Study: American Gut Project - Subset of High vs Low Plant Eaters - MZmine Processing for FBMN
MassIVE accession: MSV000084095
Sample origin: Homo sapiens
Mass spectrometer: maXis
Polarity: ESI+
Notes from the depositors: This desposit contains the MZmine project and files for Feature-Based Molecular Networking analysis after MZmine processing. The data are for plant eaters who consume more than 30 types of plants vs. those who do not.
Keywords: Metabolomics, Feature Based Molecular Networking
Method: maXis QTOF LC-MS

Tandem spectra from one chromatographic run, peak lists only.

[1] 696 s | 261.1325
| m/z | rel. int. |
|---|---|
| 261.1311 | 100 |
| 201.1081 | 10 |
| 259.1202 | 9 |
| 215.0876 | 9 |
| 241.2643 | 7 |

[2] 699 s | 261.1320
| m/z | rel. int. |
|---|---|
| 261.1323 | 100 |
| 231.0811 | 10 |
| 231.2542 | 10 |

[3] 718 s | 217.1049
| m/z | rel. int. |
|---|---|
| 217.1074 | 100 |
| 199.1512 | 12 |
| 83.0855 | 12 |
| 151.9253 | 5 |

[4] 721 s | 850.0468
| m/z | rel. int. |
|---|---|
| 807.9990 | 100 |
| 808.9980 | 22 |
| 675.9816 | 11 |
| 850.0519 | 8 |
| 245.9389 | 7 |
| 175.9898 | 6 |
| 283.2658 | 5 |
| 246.9212 | 4 |
| 175.1355 | 4 |
| 117.0893 | 4 |
| 133.0856 | 4 |
| 185.9508 | 4 |
| 693.9779 | 4 |
| 563.9683 | 3 |
| 228.9146 | 3 |
| 319.9358 | 3 |
| 299.9253 | 3 |
| 684.6551 | 3 |
| 359.9539 | 3 |
| 225.9290 | 3 |
| 166.1299 | 2 |
| 233.1742 | 2 |

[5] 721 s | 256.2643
| m/z | rel. int. |
|---|---|
| 256.2659 | 100 |
| 88.0765 | 13 |
| 199.1027 | 11 |
| 172.1740 | 8 |
| 222.1252 | 8 |
| 81.0707 | 8 |
| 137.0949 | 7 |
| 96.0789 | 7 |
| 239.1656 | 7 |
| 237.2167 | 5 |
| 121.0261 | 3 |

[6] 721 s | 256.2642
| m/z | rel. int. |
|---|---|
| 256.2654 | 100 |
| 133.0884 | 5 |
| 126.9741 | 5 |
| 83.0473 | 4 |
| 197.1558 | 4 |
| 239.1485 | 4 |
| 88.0742 | 4 |
| 102.0941 | 3 |
| 195.1261 | 3 |
| 214.2124 | 3 |
| 89.0589 | 2 |

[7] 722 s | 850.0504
| m/z | rel. int. |
|---|---|
| 808.0012 | 100 |
| 809.0034 | 16 |
| 245.9377 | 10 |
| 675.9811 | 9 |
| 563.9647 | 7 |
| 243.9443 | 6 |
| 850.0421 | 6 |
| 810.0070 | 4 |
| 299.9339 | 4 |
| 232.9210 | 4 |
| 319.9310 | 3 |
| 227.9276 | 3 |
| 471.9772 | 3 |
| 283.2751 | 3 |
| 247.9351 | 3 |
| 175.1323 | 3 |
| 655.9721 | 3 |
| 225.9299 | 2 |
| 317.9436 | 2 |
| 244.9310 | 2 |
| 284.2802 | 2 |
| 182.9723 | 2 |

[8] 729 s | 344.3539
| m/z | rel. int. |
|---|---|
| 260.1388 | 100 |
| 199.1704 | 79 |
| 283.2648 | 76 |
| 321.0867 | 47 |
| 85.0996 | 32 |

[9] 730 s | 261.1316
| m/z | rel. int. |
|---|---|
| 261.1304 | 100 |
| 235.8930 | 12 |
| 121.0763 | 11 |
| 215.1413 | 9 |
| 226.8885 | 9 |
| 230.0998 | 8 |
| 229.1468 | 7 |
| 259.1199 | 7 |

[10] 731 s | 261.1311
| m/z | rel. int. |
|---|---|
| 261.1321 | 100 |
| 205.0736 | 19 |
| 259.1263 | 12 |
| 249.9099 | 11 |
| 204.1434 | 8 |

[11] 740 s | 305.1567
| m/z | rel. int. |
|---|---|
| 303.1446 | 100 |
| 170.0971 | 89 |
| 181.9229 | 75 |
| 82.9440 | 66 |
| 162.8988 | 36 |

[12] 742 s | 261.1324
| m/z | rel. int. |
|---|---|
| 261.1308 | 100 |
| 169.8576 | 11 |
| 249.9113 | 8 |
| 80.9506 | 7 |
| 176.0560 | 3 |

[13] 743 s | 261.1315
| m/z | rel. int. |
|---|---|
| 261.1324 | 100 |
| 87.0441 | 10 |
| 174.1166 | 8 |
| 231.8932 | 7 |

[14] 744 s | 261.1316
| m/z | rel. int. |
|---|---|
| 261.1292 | 100 |
| 224.9551 | 22 |
| 164.9320 | 17 |
| 164.0767 | 13 |
| 186.0001 | 12 |
| 236.9370 | 12 |
| 101.0700 | 6 |

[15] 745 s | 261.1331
| m/z | rel. int. |
|---|---|
| 261.1347 | 100 |
| 82.9476 | 22 |
| 190.8766 | 13 |
| 226.8954 | 12 |
| 223.2204 | 10 |
| 142.8991 | 8 |
| 230.0953 | 6 |
| 223.1710 | 6 |
| 208.8817 | 5 |

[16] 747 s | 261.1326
| m/z | rel. int. |
|---|---|
| 261.1323 | 100 |
| 95.0854 | 11 |
| 259.1162 | 7 |
| 172.0852 | 6 |
| 96.8840 | 4 |

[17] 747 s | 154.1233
| m/z | rel. int. |
|---|---|
| 154.1252 | 100 |
| 95.0842 | 16 |
| 113.9626 | 7 |

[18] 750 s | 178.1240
| m/z | rel. int. |
|---|---|
| 178.1212 | 100 |
| 91.0543 | 24 |
| 114.9748 | 17 |
| 120.0526 | 14 |
| 93.0328 | 11 |
| 118.9989 | 11 |

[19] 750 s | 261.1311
| m/z | rel. int. |
|---|---|
| 261.1351 | 100 |
| 233.9057 | 13 |
| 236.8685 | 11 |
| 259.1126 | 10 |
| 242.1820 | 10 |
| 257.9142 | 6 |

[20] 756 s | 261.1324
| m/z | rel. int. |
|---|---|
| 261.1336 | 100 |
| 226.8952 | 14 |
| 208.8890 | 10 |
| 187.0625 | 9 |
| 200.9175 | 9 |
| 259.1122 | 8 |

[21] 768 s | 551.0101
| m/z | rel. int. |
|---|---|
| 115.9655 | 100 |
| 527.9929 | 82 |
| 536.9987 | 62 |
| 133.9724 | 57 |
| 95.0103 | 46 |
| 117.9595 | 40 |
| 247.9339 | 40 |
| 471.9868 | 31 |
| 480.9936 | 31 |
| 185.9515 | 27 |
| 537.9966 | 26 |
| 135.9705 | 24 |
| 245.9318 | 23 |
| 151.9815 | 20 |
| 229.9232 | 18 |
| 537.4846 | 17 |
| 228.9173 | 16 |
| 341.9348 | 16 |
| 528.4996 | 16 |
| 321.9292 | 15 |
| 472.4891 | 14 |
| 74.9372 | 14 |

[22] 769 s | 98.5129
| m/z | rel. int. |
|---|---|
| 96.0099 | 100 |
| 87.0060 | 80 |
| 97.0127 | 38 |
| 83.0744 | 20 |
| 90.9481 | 19 |
| 86.0062 | 17 |
| 88.0067 | 12 |
| 87.1111 | 5 |

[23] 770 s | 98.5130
| m/z | rel. int. |
|---|---|
| 96.0090 | 100 |
| 87.0048 | 37 |
| 95.0113 | 23 |
| 97.0081 | 14 |

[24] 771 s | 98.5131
| m/z | rel. int. |
|---|---|
| 96.0102 | 100 |
| 97.0111 | 39 |
| 87.0051 | 27 |
| 90.9501 | 10 |
| 86.0053 | 6 |
| 95.0030 | 5 |

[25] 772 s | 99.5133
| m/z | rel. int. |
|---|---|
| 97.0101 | 100 |
| 96.0098 | 98 |
| 87.0054 | 84 |
| 98.0090 | 17 |
| 87.1180 | 9 |
| 78.9984 | 8 |
| 96.1198 | 8 |
| 88.0081 | 7 |
| 89.0036 | 6 |
| 97.0414 | 2 |

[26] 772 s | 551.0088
| m/z | rel. int. |
|---|---|
| 133.9728 | 100 |
| 115.9639 | 75 |
| 536.9963 | 67 |
| 527.9949 | 64 |
| 537.4974 | 42 |
| 527.0031 | 32 |
| 247.9338 | 32 |
| 471.9891 | 30 |
| 480.9903 | 30 |
| 537.9993 | 28 |
| 95.0120 | 26 |
| 117.9602 | 25 |
| 229.9214 | 18 |
| 497.4795 | 18 |
| 481.4882 | 15 |
| 451.9509 | 15 |
| 119.9583 | 14 |
| 184.9554 | 14 |
| 321.9254 | 14 |
| 424.9834 | 14 |
| 175.9890 | 14 |
| 151.9817 | 13 |

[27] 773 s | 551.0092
| m/z | rel. int. |
|---|---|
| 536.9973 | 100 |
| 115.9630 | 68 |
| 133.9734 | 67 |
| 480.9929 | 50 |
| 527.9910 | 49 |
| 247.9330 | 37 |
| 528.9944 | 35 |
| 471.9885 | 34 |
| 537.5045 | 33 |
| 497.4887 | 31 |
| 95.0104 | 27 |
| 538.0026 | 25 |
| 117.9596 | 24 |
| 529.4954 | 20 |
| 74.9383 | 19 |
| 481.9919 | 17 |
| 453.9460 | 14 |
| 424.9899 | 13 |
| 135.9722 | 10 |
| 136.9711 | 10 |
| 151.9787 | 10 |
| 454.9344 | 10 |

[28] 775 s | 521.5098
| m/z | rel. int. |
|---|---|
| 507.4965 | 100 |
| 451.4922 | 58 |
| 498.4911 | 38 |
| 442.4832 | 26 |
| 451.9992 | 23 |
| 395.4870 | 23 |
| 498.9963 | 19 |
| 247.9333 | 19 |
| 229.9203 | 15 |
| 508.0000 | 14 |
| 321.9302 | 12 |
| 243.9398 | 11 |
| 480.0116 | 10 |
| 469.7739 | 9 |
| 509.5116 | 9 |
| 498.7382 | 9 |
| 395.9844 | 9 |
| 516.4969 | 9 |
| 462.9955 | 8 |
| 489.7511 | 8 |
| 416.4829 | 8 |
| 442.6973 | 7 |

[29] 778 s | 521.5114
| m/z | rel. int. |
|---|---|
| 498.4919 | 100 |
| 507.4938 | 61 |
| 395.4850 | 38 |
| 451.4957 | 31 |
| 508.0047 | 26 |
| 452.0011 | 24 |
| 442.4808 | 17 |
| 266.9277 | 16 |
| 229.9220 | 15 |
| 498.9721 | 13 |
| 454.9288 | 12 |
| 255.2321 | 10 |
| 247.9317 | 10 |
| 321.9308 | 10 |
| 243.9392 | 9 |
| 509.4911 | 9 |
| 404.4951 | 8 |
| 499.2354 | 8 |
| 350.9948 | 8 |
| 417.2857 | 8 |
| 433.9495 | 8 |
| 473.7763 | 8 |
